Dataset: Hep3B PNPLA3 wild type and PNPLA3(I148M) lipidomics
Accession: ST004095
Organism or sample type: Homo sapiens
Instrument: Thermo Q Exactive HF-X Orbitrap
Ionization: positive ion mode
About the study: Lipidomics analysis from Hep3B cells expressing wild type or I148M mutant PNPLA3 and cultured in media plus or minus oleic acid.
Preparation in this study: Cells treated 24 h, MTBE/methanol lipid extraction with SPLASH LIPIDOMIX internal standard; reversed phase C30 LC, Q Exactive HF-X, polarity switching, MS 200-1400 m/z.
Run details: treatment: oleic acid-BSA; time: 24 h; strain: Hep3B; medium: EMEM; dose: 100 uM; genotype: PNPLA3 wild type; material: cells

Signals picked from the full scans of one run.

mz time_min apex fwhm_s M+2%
205.4367 19.65 1.6e6 6 -
205.4318 19.65 1.5e6 8 -
520.5082 19.66 3.7e6 5 -
815.6520 19.66 3.5e6 8 -
1577.3716 19.66 3.3e6 6 -
579.5257 19.66 2.3e6 5 -
205.1861 19.66 2.2e6 10 -
821.1659 19.66 2.2e6 6 -
1545.3964 19.68 8.0e6 5 61
1602.3812 19.68 4.5e6 7 77
882.7546 19.68 2.4e6 4 -
1645.3792 19.68 2.2e6 6 -
851.7535 19.70 5.4e6 6 -
827.6594 19.70 4.9e6 6 -
813.9033 19.70 4.8e6 6 -
1630.4062 19.70 4.2e6 8 -
854.0072 19.70 4.1e6 5 -
839.5925 19.70 4.0e6 7 -
1654.4162 19.70 3.4e6 14 93
814.8964 19.70 3.3e6 6 -
788.2111 19.70 3.1e6 6 -
828.6728 19.70 2.9e6 6 -
855.0215 19.70 2.6e6 5 -
211.9356 19.70 1.8e6 8 -
551.4987 19.71 7.8e6 7 -
773.6625 19.71 2.5e6 4 -
211.6845 19.71 1.9e6 14 -
211.6901 19.71 1.9e6 13 -
205.1807 19.71 1.8e6 10 -
302.7894 19.71 1.7e6 9 -
902.7793 19.73 8.7e6 14 -
946.7861 19.73 6.1e6 3 -
943.7142 19.74 1.8e6 5 -
1751.5066 19.75 8.5e6 5 87
1725.4910 19.75 8.4e6 5 -
927.7413 19.75 5.6e6 5 -
623.5033 19.75 3.9e6 5 -
904.7875 19.75 2.0e6 17 -
438.3788 19.75 1.0e6 13 -
901.7256 19.77 4.8e6 5 -
1777.5225 19.77 4.0e6 4 -
952.8007 19.77 2.5e6 9 -
526.4313 19.77 2.4e6 333 -
658.5095 19.77 2.1e6 53 -
968.8834 19.77 1.4e6 11 -
218.1887 19.77 1.3e6 10 -
669.6252 19.77 1.1e6 10 -
218.1939 19.77 1.0e6 9 -
701.5826 19.77 9.5e5 8 -
1680.4299 19.79 2.9e6 11 -
846.3061 19.79 1.5e6 10 -
512.4156 19.79 1.0e6 9 -
984.8766 19.80 7.0e6 169 -
1250.1351 19.80 3.2e6 4 37
888.7991 19.80 2.8e6 16 -
1267.1622 19.80 2.4e6 3 -
1706.4460 19.80 2.1e6 8 79
313.3211 19.80 1.9e6 167 -
914.8158 19.80 1.6e6 4 -
384.3256 19.80 1.4e6 10 -
903.7830 19.82 6.0e6 13 -
867.6837 19.82 5.9e6 13 24
1637.4602 19.82 3.6e6 5 48
570.4574 19.82 2.4e6 342 -
1612.4468 19.82 2.2e6 4 -
339.2892 19.82 1.8e6 12 -
704.6295 19.82 1.5e6 12 -
556.4418 19.82 1.4e6 10 -
552.5060 19.83 1.9e6 10 -
946.8417 19.83 1.8e6 4 -
1461.0526 19.83 1.2e6 4 -
313.2736 19.83 9.5e5 5 -
808.6945 19.84 1.1e6 5 -
663.6409 19.84 1.1e6 5 -
893.6998 19.86 4.9e6 9 -
929.7980 19.86 4.2e6 9 -
865.2852 19.86 2.2e6 7 -
880.3526 19.86 2.2e6 13 -
1730.5188 19.86 1.7e6 4 -
724.6033 19.86 1.5e6 12 -
1733.4677 19.86 1.4e6 7 -
725.6880 19.86 1.4e6 5 -
866.2742 19.86 1.3e6 6 -
888.7606 19.88 4.9e6 5 -
919.7133 19.88 3.3e6 5 -
759.6724 19.88 1.8e6 20 -
1471.0357 19.88 1.2e6 9 -
584.4734 19.88 1.1e6 9 -
599.5028 19.89 6.4e6 7 -
954.8108 19.89 5.5e6 5 -
419.3152 19.89 1.2e6 22 -
246.1012 19.89 1.2e6 5 -
838.7847 19.89 9.0e5 4 -
1754.5270 19.91 5.3e6 6 -
639.5820 19.91 1.1e6 5 -
1004.8272 19.92 6.7e6 5 -
969.7304 19.92 5.8e6 5 -
1803.5380 19.92 4.9e6 8 93
1879.5730 19.92 4.6e6 4 84
1777.5205 19.92 3.8e6 7 -
1424.0398 19.92 3.6e6 12 -
855.7435 19.92 2.8e6 13 -
990.8436 19.92 2.7e6 3 -
932.7760 19.92 2.4e6 9 -
1432.0272 19.92 1.4e6 12 -
1476.0718 19.93 8.1e6 13 -
589.5186 19.93 6.5e6 7 -
1853.5533 19.93 5.2e6 4 96
1829.5490 19.93 4.4e6 7 99
1791.5377 19.93 3.6e6 4 101
1663.4744 19.93 3.6e6 9 -
957.4043 19.93 3.1e6 6 -
718.6456 19.93 2.7e6 110 -
1451.0600 19.93 2.6e6 12 -
684.6116 19.93 2.5e6 17 -
941.3020 19.93 2.1e6 4 -
958.4200 19.93 1.5e6 3 -
563.5032 19.95 8.5e6 8 -
1765.5236 19.95 8.4e6 5 82
1739.5085 19.95 6.7e6 5 104
649.5180 19.95 6.3e6 5 -
1713.4911 19.95 3.2e6 4 -
1827.5390 19.95 2.9e6 4 -
917.7989 19.95 2.4e6 12 -
853.4350 19.95 1.0e6 7 -
717.6136 19.95 1.0e6 13 -
1651.4740 19.96 5.8e6 5 66
1678.4925 19.96 5.2e6 7 -
813.6929 19.96 4.9e6 7 28
1626.4633 19.96 4.8e6 5 -
509.4561 19.96 4.0e6 5 -
943.7147 19.96 2.8e6 7 -
623.5030 19.96 2.6e6 4 -
1599.4430 19.96 2.5e6 5 -
964.8260 19.96 2.4e6 6 -
855.6835 19.96 2.2e6 9 -
702.6505 19.96 2.1e6 127 -
658.5957 19.96 1.5e6 24 -
579.5255 19.96 1.3e6 7 -
1664.4779 19.98 4.4e6 10 -
1423.0354 19.98 3.8e6 15 -
978.8113 19.98 3.5e6 6 -
1752.5107 19.98 2.6e6 7 -
906.7609 19.98 1.7e6 3 -
838.7703 19.98 1.7e6 7 -
829.6683 19.98 1.4e6 6 -
890.7784 19.99 5.9e6 11 18
1689.4888 19.99 5.1e6 10 65
1477.0743 19.99 4.0e6 14 -
901.7265 19.99 3.3e6 3 -
537.4882 19.99 3.0e6 5 -
1458.0418 19.99 1.6e6 11 -
639.5818 19.99 9.0e5 7 -
1026.8480 20.01 8.2e6 5 40
1449.0515 20.01 6.1e6 14 -
916.7937 20.01 4.0e6 14 -
962.8158 20.01 3.0e6 8 -
683.6565 20.01 2.0e6 117 -
918.8054 20.01 1.9e6 7 -
894.7033 20.01 1.7e6 5 -
602.5220 20.01 1.5e6 5 -
552.5069 20.01 1.4e6 6 -
903.7863 20.01 1.3e6 8 -
865.7255 20.02 6.2e6 11 29
851.7097 20.02 5.0e6 6 -
891.7402 20.02 4.5e6 5 -
881.7002 20.02 2.2e6 9 -
867.6842 20.02 1.9e6 4 -
942.8117 20.02 1.7e6 5 -
907.7169 20.02 1.5e6 4 -
761.5881 20.02 9.4e5 5 -
1768.5386 20.04 3.2e6 13 -
587.5027 20.04 2.5e6 5 -
704.6292 20.04 1.4e6 8 -
1501.0800 20.04 1.1e6 4 -
700.6061 20.05 1.7e6 26 -
724.6042 20.05 1.3e6 8 -
1006.8411 20.07 3.7e6 6 -
971.7460 20.07 3.6e6 6 28
679.5659 20.07 1.8e6 4 -
959.4455 20.07 1.5e6 5 -
933.0779 20.08 3.0e6 7 -
917.6253 20.08 1.7e6 6 -
1794.5565 20.10 3.0e6 6 -
1836.5276 20.10 2.4e6 3 80
825.7647 20.10 1.8e6 4 -
663.6390 20.10 8.1e5 8 -
907.7751 20.11 5.2e6 5 -
966.8448 20.11 3.9e6 6 -
965.8274 20.11 3.2e6 5 -
231.1958 20.11 2.2e6 4 -
1883.5987 20.11 2.0e6 5 -
231.2025 20.11 1.9e6 5 -
231.4532 20.11 1.6e6 5 -
1447.0341 20.11 1.5e6 10 -
1862.5447 20.11 1.4e6 4 -
701.6543 20.11 1.3e6 8 -
1857.5847 20.13 8.2e6 4 105
1779.5385 20.13 6.9e6 3 -
651.5342 20.13 4.7e6 3 30
